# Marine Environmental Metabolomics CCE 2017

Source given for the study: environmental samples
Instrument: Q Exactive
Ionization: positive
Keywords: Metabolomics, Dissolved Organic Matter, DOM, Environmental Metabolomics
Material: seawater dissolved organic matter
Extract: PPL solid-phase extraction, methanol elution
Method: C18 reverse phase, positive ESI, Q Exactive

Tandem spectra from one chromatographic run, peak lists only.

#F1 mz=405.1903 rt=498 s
strong (>30%): 405.1906
medium (5-30%): 81.0700 107.0856 119.0857 123.0809 147.0807 197.1330 199.1124 213.1279 267.1378 285.1485 299.1632 313.1451 327.1587 341.1748 345.1711 355.1543 359.1858 369.1684 373.1656 387.1793 387.2193

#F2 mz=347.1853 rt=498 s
strong (>30%): 301.1802 329.1753 347.1852
medium (5-30%): 81.0703 107.0859 109.0650 131.0859 133.1013 157.1016 159.1175 161.0958 187.1119 197.1331 199.1121 227.1073 241.1233 241.1590 255.1745 269.1534 283.1689 287.1641 311.1640

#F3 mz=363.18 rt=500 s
strong (>30%): 285.1487 317.1759 345.1705 363.1794
medium (5-30%): 107.0856 119.0860 133.1013 145.1013 157.1015 171.1172 173.0963 197.1331 225.1282 229.1230 257.1544 271.1334 271.1694 299.1639 303.1595 327.1581 331.1537 345.2075

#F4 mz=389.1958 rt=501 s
strong (>30%): 389.1959
medium (5-30%): 93.0703 95.0857 105.0699 109.0650 109.1014 145.1015 197.1329 241.1233 255.1384 269.1533 283.1692 293.1540 311.1291 311.1649 325.1806 329.1390 329.1750 343.1900 357.1316 371.1852 371.2257

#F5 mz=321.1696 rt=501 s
strong (>30%): 261.1482 275.1646 303.1593 321.1689
medium (5-30%): 107.0858 109.1015 119.0859 145.1017 159.1173 171.1173 173.0967 173.1331 187.1124 201.0910 201.1280 229.1230 243.1374 257.1539 261.1125 285.1487 289.1428 303.1953

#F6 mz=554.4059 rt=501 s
strong (>30%): 554.4061
medium (5-30%): 95.0856 156.1024 238.1800 294.2057 312.2164 444.3463 462.3572 480.3696 500.3711 518.3848 536.3964
weak (<5%): 93.0701 102.0549 119.0855 121.1013 133.1010 138.0913 147.1175 196.1340 284.2221 426.3394

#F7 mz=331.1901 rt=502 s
strong (>30%): 313.1794 331.1896
medium (5-30%): 107.0858 135.0810 143.0858 157.1015 159.0814 159.1172 169.1020 171.1172 187.1125 211.1121 213.1279 225.1274 243.1400 253.1221 267.1747 271.1333 271.1696 285.1494 285.1852 313.1438

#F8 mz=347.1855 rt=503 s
strong (>30%): 283.1697 301.1794 329.1750 347.1848
medium (5-30%): 95.0857 105.0702 107.0858 145.1012 157.1016 159.1173 161.0965 171.1174 175.1122 199.1122 227.1075 241.1591 255.1390 269.1539 273.1489 287.1275 287.1643 311.1636

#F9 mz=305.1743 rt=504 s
strong (>30%): 259.1693 287.1643 305.1741
medium (5-30%): 107.0856 119.0858 145.1014 157.1018 159.1170 171.1169 185.0963 185.1330 189.0909 199.1116 199.1484 203.1071 213.0922 227.1434 231.1022 241.1592 245.1179 245.1541 269.1545

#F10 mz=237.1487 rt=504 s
strong (>30%): 139.0755 167.0706 237.1488
medium (5-30%): 111.0807 159.1171 168.0783 169.0863 177.0913 177.1272 181.0867
weak (<5%): 79.0546 105.0701 107.0858 119.0860 121.1015 123.0805 135.0807 149.0963 149.1326 163.1125 205.1224 219.1382

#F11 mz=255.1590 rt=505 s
strong (>30%): 195.1382
medium (5-30%): 109.1014 137.0963 139.0755 149.1328 151.1484 167.1432 255.1590
weak (<5%): 95.0857 111.0806 125.0964 135.0804 191.1436 193.1592

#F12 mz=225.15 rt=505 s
strong (>30%): 100.1121 225.1494
medium (5-30%): 83.0857 143.1181
weak (<5%): 165.0912

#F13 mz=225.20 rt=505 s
strong (>30%): 100.1122 225.1965
medium (5-30%): 83.0857 143.1181
weak (<5%): 165.0914

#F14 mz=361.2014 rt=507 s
strong (>30%): 127.0391 361.2020
medium (5-30%): 81.0702 93.0700 119.0857 121.1016 157.1016 159.1173 213.1288 241.1231 255.1380 269.1540 273.1131 283.1336 283.1687 301.1437 315.1956 325.1803 329.1376 329.1757 343.1544 343.1912

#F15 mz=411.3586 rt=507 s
strong (>30%): 239.2122 411.3589
medium (5-30%): 81.0703 95.0856 109.1014 186.1854 257.2229 375.3378 393.3486

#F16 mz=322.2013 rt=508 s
strong (>30%): 287.1642
medium (5-30%): 119.0860 187.1120 227.1429 241.1584 269.1541 305.1745 322.2025
weak (<5%): 83.0494 189.1277

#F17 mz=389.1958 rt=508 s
strong (>30%): 389.1958
medium (5-30%): 95.0857 105.0703 171.1171 173.0959 183.1168 187.1118 199.1123 215.1074 255.1389 269.1549 283.1346 307.1660 311.1262 311.1642 325.1801 329.1751 343.1911 353.1755 357.1340 357.1699 371.1844

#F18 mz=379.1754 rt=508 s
strong (>30%): 379.1753
medium (5-30%): 95.0856 105.0702 133.1017 157.1018 171.1176 199.1130 213.1277 227.1065 231.1392 241.1225 259.1326 269.1176 273.1490 283.1330 287.1291 301.1444 319.1542 343.1534 343.1916 347.1489 361.2021

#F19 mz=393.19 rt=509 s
strong (>30%): 95.0857 107.0857 119.0857 121.1016 123.0804 145.1016 161.0962 171.1172 173.1335 183.1172 185.1333 187.1121 199.1121 203.1073 213.1275 255.1382 283.1321 297.1495 315.1598 329.1754 357.1704 375.1806

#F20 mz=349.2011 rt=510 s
strong (>30%): 107.0857 109.1014 121.1014 145.1016 159.1171 161.0968 171.1172 173.0964 183.1174 187.1122 211.1122 225.1648 229.1222 243.1381 271.1358 271.1678 285.1855 289.1440 313.1797 317.1380 331.1906 349.2007

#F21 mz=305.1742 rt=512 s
strong (>30%): 305.1745
medium (5-30%): 105.0699 109.0649 119.0857 137.0962 145.1013 157.1016 159.1169 171.1170 185.0967 199.1481 217.1218 227.1424 231.1019 241.1589 245.1174 245.1538 247.1338 259.1689 269.1537 273.1489 287.1642

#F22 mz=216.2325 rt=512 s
strong (>30%): 198.2218
medium (5-30%): 83.0857 97.1013 216.2326

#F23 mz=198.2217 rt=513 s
strong (>30%): 198.2219
medium (5-30%): 83.0858 97.1013
weak (<5%): 85.1013 111.1170 133.9680 151.9790

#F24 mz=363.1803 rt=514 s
strong (>30%): 345.1693 363.1794
medium (5-30%): 157.1014 171.1172 173.0967 183.1171 197.1329 225.1278 229.1228 243.1384 257.1536 267.1379 271.1337 271.1695 285.1491 299.1641 303.1587 313.1434 317.1755 327.1584 331.1545 345.2076

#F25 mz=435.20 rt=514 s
strong (>30%): 81.0702 89.0600 95.0858 107.0857 119.0859 121.1015 123.0809 135.0804 145.1011 153.0914 161.0961 171.1168 173.0964 255.1388 269.1180 283.1325 297.1498 311.1638 339.1602 375.1794 385.1635 403.1781

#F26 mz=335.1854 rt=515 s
strong (>30%): 119.0858 157.1015 159.1173 171.1172 173.1333 215.1068 229.1228 271.1688 289.1800 317.1758 335.1851
medium (5-30%): 93.0703 95.0857 107.0859 121.1015 149.0965 243.1389 257.1541 275.1286 275.1651 299.1643 303.1235

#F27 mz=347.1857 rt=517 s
strong (>30%): 301.1802 329.1747 347.1842
medium (5-30%): 95.0856 107.0859 119.0856 143.0855 145.1016 157.1015 159.1170 171.1175 213.1282 227.1070 229.1225 241.1231 241.1585 269.1543 283.1694 287.1278 287.1638 301.1438 311.1639

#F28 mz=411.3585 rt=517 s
strong (>30%): 393.3479 411.3586
medium (5-30%): 81.0701 93.0699 95.0857 107.0856 109.1013 135.1169 239.2121 304.3000 322.3111 363.3383 375.3374
weak (<5%): 83.0858 97.1012 105.0702 119.0855 121.1012 149.1327 163.1482 257.2134 358.3112

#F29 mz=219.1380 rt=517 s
strong (>30%): 177.0912 219.1382
medium (5-30%): 149.0603 159.0807 159.1169 163.0756 164.0835 173.1329 191.1067
weak (<5%): 121.0649 131.0856 135.0439 135.0812 145.1010 149.0962 172.9522 201.1273

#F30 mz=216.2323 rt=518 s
strong (>30%): 198.2218
medium (5-30%): 83.0857 97.1013 216.2322

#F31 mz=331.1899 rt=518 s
strong (>30%): 331.1889
medium (5-30%): 109.0648 119.0856 133.1012 157.1013 159.1174 171.1173 173.0961 183.1170 187.1117 197.1323 211.1123 213.1274 225.1271 225.1637 267.1744 271.1688 275.1281 285.1477 285.1845 313.1436 313.1794

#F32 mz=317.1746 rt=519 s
strong (>30%): 299.1635 317.1741
medium (5-30%): 107.0857 119.0858 121.1012 133.1014 145.1011 157.1013 159.0808 183.1173 197.1331 201.1274 211.1130 211.1484 243.1382 253.1590 256.2642 257.1538 271.1330 271.1692 285.1473 299.1996

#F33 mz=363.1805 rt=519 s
strong (>30%): 345.1702 363.1790
medium (5-30%): 119.0858 133.1015 171.1170 173.0966 197.1329 199.1117 211.1127 225.1279 229.1231 243.1376 257.1537 267.1382 271.1325 271.1685 285.1482 299.1635 303.1592 317.1758 331.1541 345.2072

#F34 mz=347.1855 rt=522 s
strong (>30%): 283.1690 301.1805 329.1744 347.1850
medium (5-30%): 107.0857 119.0856 145.1013 157.1013 159.1171 185.1328 213.1275 227.1069 241.1229 241.1594 255.1381 269.1538 273.1112 287.1276 287.1642 311.1636 315.1222 315.1577

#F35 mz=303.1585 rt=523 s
strong (>30%): 203.1069 245.1174 303.1582
medium (5-30%): 107.0854 119.0855 145.1011 157.1016 161.0599 161.0965 173.0966 175.1122 187.0757 197.1328 201.0907 201.1272 202.0989 227.1071 243.1385 257.1535 261.1492 285.1483 285.1851

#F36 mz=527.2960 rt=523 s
strong (>30%): 315.1184 527.2984
medium (5-30%): 197.0922 255.0978 269.1135 300.0942 333.1289
weak (<5%): 211.1084 241.0827 245.1145 254.0900 256.1038 282.0853

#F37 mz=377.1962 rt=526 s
strong (>30%): 299.1638 345.1695 377.1951
medium (5-30%): 123.0805 145.1012 157.1012 171.1168 185.1325 211.1116 215.1073 229.1230 239.1431 257.1546 271.1694 299.1292 313.1790 317.1740 327.1590 331.1906 341.1754 345.1310 359.1862

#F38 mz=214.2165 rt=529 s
strong (>30%): 214.2167
medium (5-30%): 81.0701 83.0857 95.0856 97.1012 109.1013
weak (<5%): 85.0649 123.1168 137.1325 179.1795 184.2062 196.2061 197.1900

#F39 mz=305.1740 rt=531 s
strong (>30%): 287.1640 305.1736
medium (5-30%): 105.0700 107.0856 109.0650 119.0856 145.1015 157.1017 159.1170 171.1172 173.1326 185.1330 189.1277 199.1122 199.1487 203.1064 217.1227 227.1435 245.1173 245.1534 259.1688 273.1482

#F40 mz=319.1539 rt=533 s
strong (>30%): 154.0625 157.1014 159.1170 171.1169 185.0962 199.1119 227.1071 245.1171 259.1330 319.1535
medium (5-30%): 105.0699 107.0859 119.0856 143.0855 145.1012 203.1060 209.0961 213.0915 241.1228 273.1851 287.1275 301.1797

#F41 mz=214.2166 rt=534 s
strong (>30%): 214.2168
medium (5-30%): 81.0701 83.0857 95.0856 97.1014 109.1015
weak (<5%): 85.1013 123.1171 131.9303 141.0005 149.9404 150.0140 196.2061 197.1904

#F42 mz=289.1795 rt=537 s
strong (>30%): 149.0599 271.1689 289.1796
medium (5-30%): 109.0652 119.0856 121.1014 133.1012 149.0966 151.0754 159.1172 171.1173 173.0965 173.1329 177.0911 187.1115 189.1275 191.1067 211.1116 215.1076 229.1242 229.1590 243.1384

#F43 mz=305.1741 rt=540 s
strong (>30%): 287.1640 305.1739
medium (5-30%): 93.0699 105.0701 107.0856 119.0855 151.0756 157.1013 159.1170 167.0707 171.1172 179.0711 185.1328 187.1116 203.1067 231.1020 245.1173 245.1532 246.1247 247.1331 259.1699 273.1484

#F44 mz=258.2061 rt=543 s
strong (>30%): 226.1805
medium (5-30%): 81.0701 83.0857 95.0856 107.0856 121.1012 163.1483 173.1326 180.1749 181.1587
weak (<5%): 93.0700 97.1013 198.1855 208.1694

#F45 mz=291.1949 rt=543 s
strong (>30%): 231.1745 273.1849 291.1950
medium (5-30%): 95.0855 107.0858 119.0856 133.1014 145.1014 149.0961 161.1323 171.1170 173.1337 175.1119 189.1275 203.1432 211.1489 213.1644 215.1434 227.1797 229.1589 231.1396 255.1746

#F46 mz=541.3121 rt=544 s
strong (>30%): 315.1182 541.3142
medium (5-30%): 255.0979 269.1137 300.0970 333.1303
weak (<5%): 211.1093 241.0838 282.0841

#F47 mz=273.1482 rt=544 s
strong (>30%): 119.0856 157.1013 167.0706 171.1164 213.1277 273.1483
medium (5-30%): 105.0699 131.0859 133.1016 143.0855 145.1014 169.1014 173.1331 185.1328 195.1172 198.1034 199.1119 226.0990 227.1436 241.1224 255.1382 255.1747

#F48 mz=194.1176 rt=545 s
strong (>30%): 135.0441 194.1178
medium (5-30%): 177.1150
weak (<5%): 107.0492 149.0600 162.0915 170.9730 176.1074

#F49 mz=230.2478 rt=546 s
strong (>30%): 212.2376
medium (5-30%): 83.0857 97.1013 230.2482

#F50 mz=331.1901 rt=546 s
strong (>30%): 313.1794 331.1904
medium (5-30%): 107.0857 119.0858 123.0805 133.1013 135.0806 145.1011 157.1015 159.1172 171.1166 175.1115 183.1169 211.1481 225.1278 229.1223 267.1747 271.1336 271.1691 285.1486 285.1849 295.1687

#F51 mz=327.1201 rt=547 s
strong (>30%): 327.1203
weak (<5%): 93.0700 95.0859 107.0857 145.1011 149.0959 159.1169 162.0296 163.1118 169.1020 171.1167 183.1171 191.1073 193.1030 203.1076 207.1014 211.1122 217.1224 225.1287 281.1540 309.1478 309.1848

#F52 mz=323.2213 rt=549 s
strong (>30%): 91.0543 93.0700 105.0700 119.0857 121.1013 131.0857 133.1013 135.1170 147.1170 171.1169 213.1640 231.1746 323.2220
medium (5-30%): 79.0545 81.0702 95.0857 107.0856 145.1014 157.1014 189.1640 203.1797 305.2101

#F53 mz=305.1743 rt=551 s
strong (>30%): 305.1750
medium (5-30%): 107.0854 109.0650 109.1013 115.0393 119.0853 137.0966 145.1012 147.1170 157.1012 159.1169 173.0961 185.1324 203.1067 233.1179 241.1591 245.1539 247.1327 259.1704 262.1562 287.1644 287.2008

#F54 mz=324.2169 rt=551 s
strong (>30%): 155.1069
medium (5-30%): 95.0858 97.0650 109.0650 113.0962 151.0756 231.1383 249.1483
weak (<5%): 205.1229

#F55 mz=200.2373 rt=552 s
strong (>30%): 200.2375
medium (5-30%): 128.9509 135.9454 146.9615 153.9561 158.9615
weak (<5%): 85.1013 88.9685 90.9477 107.9504 114.9716 125.9609 169.9773 176.9716

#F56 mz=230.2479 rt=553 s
strong (>30%): 212.2375
medium (5-30%): 83.0857 97.1014 230.2481

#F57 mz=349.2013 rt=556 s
strong (>30%): 95.0856 107.0856 119.0858 121.1012 145.1018 147.1172 157.1015 183.1174 187.1120 203.1070 229.1223 229.1590 239.1795 257.1544 257.1903 271.1333 271.1686 285.1846 303.1950 313.1796 331.1905 349.2001

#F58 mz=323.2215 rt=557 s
strong (>30%): 105.0701 119.0857 121.1012 131.0857 133.1013 135.1169 145.1013 147.1169 171.1169 213.1640 231.1745 323.2220
medium (5-30%): 79.0545 81.0701 91.0543 93.0700 95.0856 107.0856 143.0857 157.1015 185.1329 203.1796

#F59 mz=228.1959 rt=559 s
strong (>30%): 81.0701 83.0857 95.0856 97.1013 109.1013 175.1483
medium (5-30%): 85.0649 93.0701 97.0649 107.0856 111.0805 119.0856 123.1169 133.1013 137.0961 147.1169 149.1328 151.1484 193.1589 210.2212 211.1694 228.1959

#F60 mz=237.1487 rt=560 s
strong (>30%): 113.0234
medium (5-30%): 83.0857 85.0285 95.0856 109.0650 121.1012 125.1326 137.0599 141.0546 155.0703 237.1483
weak (<5%): 107.0856 123.0805 159.1170 161.1326 173.1323 177.1277 219.1378

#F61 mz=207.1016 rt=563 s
strong (>30%): 189.0912
medium (5-30%): 105.0700 119.0857 133.1013 147.0806 161.0963 207.1017
weak (<5%): 91.0543

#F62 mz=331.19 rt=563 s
strong (>30%): 313.1791 331.1899
medium (5-30%): 81.0702 107.0856 119.0854 135.0808 145.1013 157.1014 159.1171 183.1171 185.1331 197.1328 201.0758 211.1124 211.1483 215.1071 229.1227 243.1377 267.1745 271.1334 271.1689 285.1847

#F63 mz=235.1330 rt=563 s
strong (>30%): 235.1329
medium (5-30%): 81.0700 95.0856 105.0700 107.0855 113.0233 119.0857 123.0805 123.1171 133.1010 147.0805 147.1169 149.0599 161.0961 161.1331 175.0751 175.1122 175.1481 179.0705 189.1274 193.0863 217.1227
